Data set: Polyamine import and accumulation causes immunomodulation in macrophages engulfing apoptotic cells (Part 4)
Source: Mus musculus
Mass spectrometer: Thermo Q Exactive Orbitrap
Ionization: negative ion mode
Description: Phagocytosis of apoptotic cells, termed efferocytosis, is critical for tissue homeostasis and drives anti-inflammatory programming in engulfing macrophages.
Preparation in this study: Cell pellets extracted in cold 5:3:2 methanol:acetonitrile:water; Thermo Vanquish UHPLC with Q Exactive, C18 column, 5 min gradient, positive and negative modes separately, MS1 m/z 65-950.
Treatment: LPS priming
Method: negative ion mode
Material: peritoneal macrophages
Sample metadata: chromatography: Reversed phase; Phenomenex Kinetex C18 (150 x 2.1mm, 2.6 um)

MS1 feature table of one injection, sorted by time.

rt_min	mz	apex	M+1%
0.61	334.879	4.9e4	-
0.61	188.022	4.8e4	-
0.61	178.883	4.1e4	-
0.61	170.056	3.9e4	-
0.61	505.987	3.6e4	-
0.61	167.836	3.1e4	-
0.61	152.045	1.1e5	-
0.61	254.913	9.8e4	-
0.61	197.894	9.7e4	-
0.61	804.789	8.8e4	-
0.61	149.011	8.1e4	-
0.61	323.028	6.5e4	-
0.61	126.029	6.0e4	-
0.61	296.894	5.0e4	-
0.61	162.892	4.7e4	-
0.61	150.030	4.3e4	-
0.61	166.061	4.2e4	-
0.61	84.019	3.8e4	-
0.62	165.039	8.9e4	-
0.62	180.858	8.0e4	-
0.62	316.909	7.3e4	-
0.62	142.024	6.0e4	-
0.62	163.023	6.0e4	-
0.62	477.948	5.4e4	-
0.62	107.984	5.3e4	-
0.62	199.969	1.1e5	-
0.62	99.924	1.0e5	-
0.62	91.989	5.3e4	-
0.64	76.957	9.1e4	-
0.64	446.981	1.4e5	-
0.64	570.931	1.2e5	-
0.64	326.901	1.2e5	-
0.64	171.026	1.2e5	-
0.64	490.925	1.1e5	-
0.64	247.022	1.1e5	-
0.64	404.970	1.1e5	-
0.65	498.956	1.4e5	-
0.65	226.056	1.3e5	-
0.65	99.007	1.1e5	-
0.65	254.926	1.1e5	-
0.65	144.037	1.0e5	-
0.65	293.049	9.9e4	-
0.65	83.012	9.6e4	-
0.65	446.963	8.3e4	-
0.65	336.930	6.9e4	-
0.65	292.940	6.8e4	-
0.65	111.007	6.4e4	-
0.65	536.933	6.4e4	-
0.65	186.938	5.9e4	-
0.65	386.942	5.6e4	-
0.65	343.062	5.5e4	-
0.65	169.011	4.8e4	-
0.65	528.966	4.3e4	-
0.65	171.065	4.3e4	-
0.65	306.955	1.2e5	-
0.65	139.000	1.1e5	-
0.65	389.068	9.9e4	-
0.65	388.958	8.9e4	-
0.65	222.061	7.6e4	-
0.65	84.950	7.0e4	-
0.65	374.943	5.6e4	-
0.65	470.961	4.4e4	-
0.65	154.061	3.8e4	-
0.66	114.055	1.1e5	-
0.66	205.052	6.0e4	-
0.66	566.943	4.5e4	-
0.66	115.014	3.2e4	-
0.67	94.979	1.1e5	-
0.67	115.919	1.1e5	-
0.67	121.030	1.0e5	-
0.67	172.097	6.3e4	-
0.67	522.917	4.9e4	-
0.67	604.919	4.3e4	-
0.67	137.023	4.1e4	-
0.68	130.943	7.6e4	-
0.68	618.936	5.9e4	-
0.68	662.960	5.4e4	-
0.68	700.939	5.3e4	-
0.68	221.121	5.1e4	-
0.68	108.995	3.6e4	-
0.68	277.987	3.2e4	-
0.68	850.926	2.4e4	-
0.68	185.017	1.4e5	-
0.68	715.038	1.2e5	-
0.68	428.976	8.1e4	-
0.68	82.002	7.7e4	-
0.68	171.047	7.5e4	-
0.68	686.923	5.5e4	-
0.68	303.005	5.2e4	-
0.68	821.002	5.0e4	-
0.68	903.006	4.9e4	-
0.68	668.956	4.8e4	-
0.68	696.988	4.4e4	-
0.68	768.925	4.0e4	-
0.68	508.964	3.9e4	-
0.68	299.098	3.8e4	-
0.68	176.983	3.8e4	-
0.68	161.099	3.5e4	-
0.68	292.002	2.9e4	-
0.68	131.070	2.8e4	-
